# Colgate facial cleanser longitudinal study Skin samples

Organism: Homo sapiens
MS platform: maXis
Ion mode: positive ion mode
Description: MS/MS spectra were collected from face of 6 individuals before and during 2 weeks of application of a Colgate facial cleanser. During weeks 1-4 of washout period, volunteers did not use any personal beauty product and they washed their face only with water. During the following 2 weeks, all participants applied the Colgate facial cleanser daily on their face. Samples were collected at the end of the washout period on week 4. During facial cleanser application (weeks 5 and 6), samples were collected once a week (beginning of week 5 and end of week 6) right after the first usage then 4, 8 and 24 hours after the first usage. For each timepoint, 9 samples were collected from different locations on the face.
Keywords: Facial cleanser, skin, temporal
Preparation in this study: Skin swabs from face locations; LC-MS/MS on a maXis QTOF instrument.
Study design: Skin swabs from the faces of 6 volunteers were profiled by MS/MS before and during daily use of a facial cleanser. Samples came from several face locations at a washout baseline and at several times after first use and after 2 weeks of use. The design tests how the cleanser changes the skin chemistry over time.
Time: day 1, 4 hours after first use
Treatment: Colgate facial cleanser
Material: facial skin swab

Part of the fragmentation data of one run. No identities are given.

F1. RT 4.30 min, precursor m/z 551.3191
5-20%: 139.076 / 193.120 / 251.130 / 287.177 / 351.156 / 435.237 / 548.328 / 549.258 | 20-100%: 184.075 / 335.182 / 337.103 / 549.302 / 549.353 / 551.316

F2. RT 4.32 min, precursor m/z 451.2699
5-20%: 192.079 / 220.112 / 229.100 / 233.078 / 267.158 / 277.143 / 291.148 / 416.234 / 431.288 / 433.270 | 20-100%: 245.135 / 415.229 / 449.249 / 451.264

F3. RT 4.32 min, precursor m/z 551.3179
5-20%: 209.153 / 233.074 / 333.205 / 338.101 / 379.170 | 20-100%: 127.119 / 133.086 / 184.073 / 337.109 / 377.195 / 433.206 / 549.291 / 549.381 / 551.319

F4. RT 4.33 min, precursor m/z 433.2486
5-20%: 171.105 / 171.124 / 233.079 / 246.139 / 317.179 / 399.247 / 416.238 / 417.255 / 431.240 | 20-100%: 189.114 / 227.129 / 245.139 / 397.222 / 415.233

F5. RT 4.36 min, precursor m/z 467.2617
20-100%: 111.081 / 205.086 / 207.103 / 239.115 / 245.113 / 249.112 / 249.146 / 283.147 / 295.188 / 413.259 / 435.281 / 447.275 / 449.272 / 465.247

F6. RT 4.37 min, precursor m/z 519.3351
5-20%: 111.079 / 117.092 / 118.085 / 157.073 / 163.107 / 209.152 / 249.154 / 263.115 / 319.200 / 501.312 | 20-100%: 173.081 / 517.266 / 517.304 / 519.332

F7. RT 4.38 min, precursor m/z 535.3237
0-5%: 309.171 | 5-20%: 99.039 / 283.155 / 291.157 / 293.181 / 337.113 / 419.247 / 431.240 / 516.329 / 517.313 / 517.366 / 532.264 | 20-100%: 533.300 / 535.322

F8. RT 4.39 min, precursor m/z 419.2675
20-100%: 161.135 / 169.082 / 207.024 / 209.082 / 217.138 / 230.158 / 231.116 / 275.160 / 335.228 / 401.254 / 403.153 / 411.135 / 417.227 / 417.256

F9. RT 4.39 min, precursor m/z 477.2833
5-20%: 125.097 / 162.064 / 165.128 / 207.141 / 227.125 / 228.128 / 401.135 / 443.304 / 457.227 / 458.268 / 459.313 / 475.215 | 20-100%: 459.223 / 475.264

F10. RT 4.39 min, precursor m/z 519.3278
5-20%: 89.062 / 95.083 / 147.083 / 167.103 / 233.136 / 277.134 / 333.162 / 452.150 / 483.301 / 501.274 / 517.225 | 20-100%: 133.084 / 517.317 / 519.329

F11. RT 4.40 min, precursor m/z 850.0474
5-20%: 167.107 / 173.989 / 207.060 / 227.928 / 259.056 / 279.118 / 309.163 / 319.937 / 431.940 / 675.970 / 808.987 / 809.987 | 20-100%: 807.998 / 850.039

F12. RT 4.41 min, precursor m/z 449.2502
5-20%: 101.060 / 109.062 / 122.032 / 137.097 / 223.125 / 277.235 / 280.164 / 360.193 / 407.174 | 20-100%: 307.150 / 351.217 / 447.247 / 447.292 / 449.253
